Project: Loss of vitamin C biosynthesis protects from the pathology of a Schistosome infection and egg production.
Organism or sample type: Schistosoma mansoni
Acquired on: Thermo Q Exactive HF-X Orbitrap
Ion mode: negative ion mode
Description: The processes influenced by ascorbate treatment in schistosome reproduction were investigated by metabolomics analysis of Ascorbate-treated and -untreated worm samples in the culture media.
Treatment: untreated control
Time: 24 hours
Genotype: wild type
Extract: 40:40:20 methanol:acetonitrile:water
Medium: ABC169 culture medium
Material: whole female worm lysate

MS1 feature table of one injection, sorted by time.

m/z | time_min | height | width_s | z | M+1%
87.010 | 9.21 | 1.7e5 | 14 | - | -
96.977 | 9.21 | 1.2e5 | 19 | - | -
519.052 | 9.21 | 1.1e5 | 7 | - | -
175.025 | 9.23 | 2.3e6 | 9 | 1 | 6
101.024 | 9.23 | 1.8e6 | 15 | - | -
119.059 | 9.23 | 1.7e5 | 35 | - | -
94.981 | 9.25 | 3.2e6 | 5 | - | -
316.954 | 9.25 | 4.4e5 | 10 | - | -
315.958 | 9.25 | 1.2e5 | 11 | - | -
234.914 | 9.26 | 2.9e5 | 13 | - | -
567.963 | 9.26 | 1.9e5 | 18 | - | -
165.015 | 9.28 | 3.5e5 | 21 | - | -
160.025 | 9.28 | 1.2e5 | 10 | - | -
213.150 | 9.28 | 1.2e5 | 56 | - | -
94.981 | 9.30 | 3.1e6 | 7 | - | -
191.020 | 9.30 | 7.0e5 | 44 | - | -
252.924 | 9.32 | 2.8e5 | 14 | - | -
426.084 | 9.32 | 2.2e5 | 25 | - | -
241.012 | 9.32 | 1.2e5 | 17 | - | -
392.943 | 9.34 | 2.7e5 | 23 | - | -
133.011 | 9.34 | 2.6e5 | 7 | - | -
115.004 | 9.36 | 3.2e6 | 11 | - | -
289.033 | 9.36 | 1.6e6 | 11 | 1 | 9
101.024 | 9.38 | 3.0e6 | 13 | 1 | 3
425.081 | 9.38 | 1.2e6 | 19 | - | -
427.076 | 9.38 | 1.3e5 | 15 | - | -
260.976 | 9.38 | 1.2e5 | 29 | - | -
179.056 | 9.40 | 2.9e6 | 31 | - | -
88.042 | 9.40 | 4.1e5 | 7 | - | -
328.059 | 9.40 | 1.4e5 | 26 | - | -
157.051 | 9.40 | 1.3e5 | 16 | - | -
447.062 | 9.40 | 1.2e5 | 15 | - | -
103.004 | 9.42 | 4.8e5 | 15 | - | -
319.044 | 9.42 | 3.8e5 | 17 | - | -
298.932 | 9.42 | 1.5e5 | 16 | - | -
183.974 | 9.42 | 1.4e5 | 11 | - | -
283.257 | 9.42 | 1.1e5 | 11 | - | -
368.059 | 9.44 | 2.3e5 | 18 | - | -
210.008 | 9.44 | 2.2e5 | 11 | - | -
360.141 | 9.44 | 1.4e5 | 9 | - | -
343.090 | 9.44 | 1.3e5 | 15 | - | -
474.184 | 9.44 | 1.3e5 | 9 | - | -
313.969 | 9.47 | 5.4e5 | 22 | - | -
316.962 | 9.47 | 1.5e5 | 23 | - | -
121.054 | 9.47 | 1.3e5 | 10 | - | -
78.959 | 9.49 | 2.8e6 | 5 | - | -
133.011 | 9.49 | 4.3e5 | 9 | - | -
72.993 | 9.49 | 2.6e5 | 20 | - | -
133.019 | 9.49 | 2.0e5 | 5 | - | -
101.061 | 9.51 | 2.1e6 | 16 | - | -
302.065 | 9.51 | 2.7e5 | 9 | - | -
154.996 | 9.51 | 1.7e5 | 7 | - | -
255.158 | 9.51 | 1.7e5 | 15 | - | -
314.965 | 9.53 | 2.0e6 | 22 | 1 | 5
275.022 | 9.53 | 1.0e6 | 7 | - | -
71.014 | 9.53 | 4.5e5 | 13 | - | -
308.992 | 9.53 | 3.3e5 | 5 | - | -
274.025 | 9.53 | 2.7e5 | 6 | - | -
237.988 | 9.53 | 2.3e5 | 14 | - | -
315.964 | 9.53 | 2.0e5 | 13 | 1 | 35
289.018 | 9.53 | 1.2e5 | 6 | - | -
199.969 | 9.55 | 2.6e6 | 8 | - | -
235.992 | 9.55 | 9.7e5 | 21 | - | -
374.157 | 9.55 | 2.0e5 | 22 | - | -
393.109 | 9.55 | 2.0e5 | 11 | - | -
252.973 | 9.55 | 1.6e5 | 10 | - | -
88.056 | 9.55 | 1.2e5 | 13 | - | -
78.959 | 9.57 | 2.1e6 | 6 | - | -
179.014 | 9.57 | 4.3e5 | 29 | - | -
385.975 | 9.57 | 2.4e5 | 11 | - | -
133.006 | 9.57 | 1.6e5 | 6 | - | -
72.009 | 9.57 | 1.2e5 | 16 | - | -
96.987 | 9.57 | 1.1e5 | 14 | - | -
101.024 | 9.59 | 1.4e6 | 11 | - | -
355.088 | 9.59 | 1.2e5 | 14 | - | -
94.981 | 9.61 | 2.9e6 | 11 | - | -
165.024 | 9.61 | 3.1e5 | 6 | - | -
311.001 | 9.61 | 2.8e5 | 11 | - | -
198.954 | 9.61 | 1.5e5 | 28 | - | -
194.997 | 9.61 | 1.2e5 | 15 | - | -
164.980 | 9.63 | 5.3e5 | 6 | - | -
165.023 | 9.63 | 3.3e5 | 50 | - | -
603.003 | 9.63 | 1.1e5 | 11 | - | -
535.037 | 9.65 | 8.5e5 | 11 | 1 | 20
210.008 | 9.65 | 2.4e5 | 9 | - | -
565.048 | 9.67 | 3.2e6 | 13 | 1 | 17
165.058 | 9.67 | 4.6e5 | 8 | - | -
384.033 | 9.67 | 2.8e5 | 11 | - | -
341.026 | 9.67 | 1.6e5 | 10 | - | -
199.001 | 9.67 | 1.6e5 | 11 | - | -
357.000 | 9.67 | 1.5e5 | 13 | - | -
519.052 | 9.67 | 1.5e5 | 6 | - | -
582.251 | 9.67 | 1.5e5 | 21 | - | -
536.112 | 9.69 | 9.3e5 | 11 | 1 | 17
165.015 | 9.69 | 3.5e5 | 9 | - | -
372.141 | 9.69 | 3.2e5 | 14 | - | -
337.000 | 9.69 | 2.9e5 | 10 | - | -
587.029 | 9.69 | 2.7e5 | 11 | - | -
400.007 | 9.69 | 1.2e5 | 14 | - | -
155.066 | 9.72 | 1.6e5 | 30 | - | -
386.016 | 9.72 | 1.1e5 | 9 | - | -
208.935 | 9.74 | 3.5e5 | 13 | - | -
368.059 | 9.74 | 1.9e5 | 11 | - | -
210.932 | 9.74 | 1.6e5 | 13 | - | -
258.921 | 9.74 | 1.4e5 | 33 | - | -
480.982 | 9.74 | 1.3e5 | 10 | - | -
346.126 | 9.76 | 2.5e5 | 14 | - | -
252.924 | 9.76 | 1.7e5 | 20 | - | -
348.105 | 9.76 | 1.6e5 | 9 | - | -
255.230 | 9.80 | 2.8e5 | 13 | - | -
275.089 | 9.82 | 3.2e5 | 8 | - | -
259.013 | 9.82 | 1.6e5 | 10 | - | -
389.132 | 9.82 | 1.2e5 | 16 | - | -
182.997 | 9.84 | 6.9e5 | 15 | - | -
165.059 | 9.84 | 5.0e5 | 30 | 1 | 14
152.986 | 9.84 | 4.7e5 | 8 | - | -
245.996 | 9.84 | 3.8e5 | 9 | - | -
165.015 | 9.84 | 2.3e5 | 8 | - | -
175.036 | 9.84 | 2.1e5 | 9 | - | -
101.061 | 9.88 | 1.8e6 | 22 | - | -
318.094 | 9.88 | 2.8e5 | 15 | - | -
549.952 | 9.88 | 2.7e5 | 22 | - | -
565.926 | 9.88 | 2.6e5 | 14 | - | -
255.308 | 9.88 | 1.7e5 | 15 | - | -
234.914 | 9.88 | 1.5e5 | 24 | - | -
375.116 | 9.90 | 6.0e5 | 19 | 1 | 16
647.917 | 9.90 | 1.3e5 | 15 | - | -
261.073 | 9.91 | 4.4e5 | 17 | 1 | 13
625.186 | 9.91 | 3.3e5 | 13 | 1 | 28
137.940 | 9.91 | 2.9e5 | 75 | - | -
264.976 | 9.91 | 1.3e5 | 11 | - | -
291.084 | 9.93 | 5.9e5 | 19 | 1 | 14
202.026 | 9.93 | 2.6e5 | 13 | - | -
781.458 | 9.93 | 1.3e5 | 9 | - | -
252.491 | 9.95 | 1.0e6 | 13 | - | -
294.484 | 9.95 | 8.0e5 | 11 | - | -
301.475 | 9.95 | 6.2e5 | 8 | - | -
243.062 | 9.95 | 3.4e5 | 16 | - | -
505.775 | 9.95 | 2.6e5 | 13 | - | -
506.204 | 9.95 | 2.3e5 | 11 | - | -
535.950 | 9.95 | 1.8e5 | 11 | 2 | 64
583.966 | 9.95 | 1.7e5 | 11 | - | -
260.862 | 9.95 | 1.3e5 | 13 | - | -
134.047 | 9.97 | 1.7e6 | 79 | 1 | 5
516.973 | 9.97 | 1.6e6 | 9 | 2 | 34
264.474 | 9.97 | 1.0e6 | 11 | - | -
174.992 | 9.97 | 7.9e5 | 14 | - | -
311.469 | 9.97 | 7.8e5 | 14 | 2 | 26
392.903 | 9.97 | 5.2e5 | 11 | - | -
603.956 | 9.97 | 5.2e5 | 13 | 1 | 17
565.955 | 9.97 | 3.3e5 | 9 | - | -
549.939 | 9.97 | 2.6e5 | 16 | - | -
505.781 | 9.97 | 2.3e5 | 11 | - | -
524.962 | 9.97 | 2.0e5 | 10 | - | -
281.464 | 9.97 | 1.8e5 | 8 | - | -
547.944 | 9.97 | 1.5e5 | 13 | - | -
252.992 | 9.97 | 1.2e5 | 13 | - | -
261.008 | 9.97 | 1.2e5 | 9 | - | -
527.958 | 9.99 | 2.0e6 | 13 | 1 | 26
527.970 | 9.99 | 1.9e6 | 16 | 1 | 10
217.003 | 9.99 | 1.5e6 | 15 | 1 | 8
543.944 | 9.99 | 8.0e5 | 16 | 1 | 16
609.961 | 9.99 | 4.2e5 | 17 | 1 | 26
132.982 | 9.99 | 4.1e5 | 15 | - | -
408.012 | 9.99 | 2.3e5 | 11 | - | -
528.457 | 9.99 | 1.7e5 | 9 | 1 | 51
1034.954 | 9.99 | 1.6e5 | 6 | 1 | 28
236.992 | 9.99 | 1.6e5 | 16 | - | -
225.395 | 9.99 | 1.5e5 | 19 | - | -
546.942 | 9.99 | 1.3e5 | 9 | 2 | 38
201.026 | 10.01 | 2.2e6 | 16 | 1 | 5
135.045 | 10.01 | 6.9e5 | 282 | - | -
625.935 | 10.01 | 3.5e5 | 16 | 1 | 23
506.196 | 10.01 | 2.6e5 | 13 | - | -
338.066 | 10.01 | 2.3e5 | 9 | - | -
90.971 | 10.01 | 2.0e5 | 11 | - | -
139.007 | 10.01 | 1.8e5 | 45 | - | -
240.970 | 10.01 | 1.6e5 | 26 | - | -
159.015 | 10.01 | 1.4e5 | 16 | - | -
513.974 | 10.01 | 1.2e5 | 13 | - | -
545.968 | 10.01 | 1.2e5 | 16 | - | -
667.065 | 10.03 | 1.8e5 | 13 | - | -
211.001 | 10.03 | 1.7e5 | 14 | - | -
590.980 | 10.03 | 1.2e5 | 16 | - | -
308.978 | 10.05 | 4.6e5 | 11 | - | -
742.069 | 10.05 | 2.3e5 | 13 | 1 | 23
534.068 | 10.05 | 2.1e5 | 8 | - | -
620.020 | 10.05 | 1.5e5 | 14 | - | -
121.005 | 10.05 | 1.2e5 | 28 | - | -
247.057 | 10.07 | 2.2e6 | 10 | 1 | 7
611.145 | 10.07 | 1.5e6 | 13 | 1 | 25
229.047 | 10.07 | 1.1e6 | 9 | 1 | 9
305.069 | 10.07 | 8.9e5 | 11 | - | -
304.079 | 10.07 | 4.6e5 | 11 | 1 | 14
480.972 | 10.07 | 2.5e5 | 10 | - | -
333.029 | 10.07 | 2.0e5 | 13 | - | -
205.035 | 10.07 | 1.6e5 | 15 | - | -
306.067 | 10.07 | 1.3e5 | 16 | - | -
179.014 | 10.09 | 5.7e5 | 29 | - | -
113.036 | 10.09 | 3.6e5 | 17 | - | -
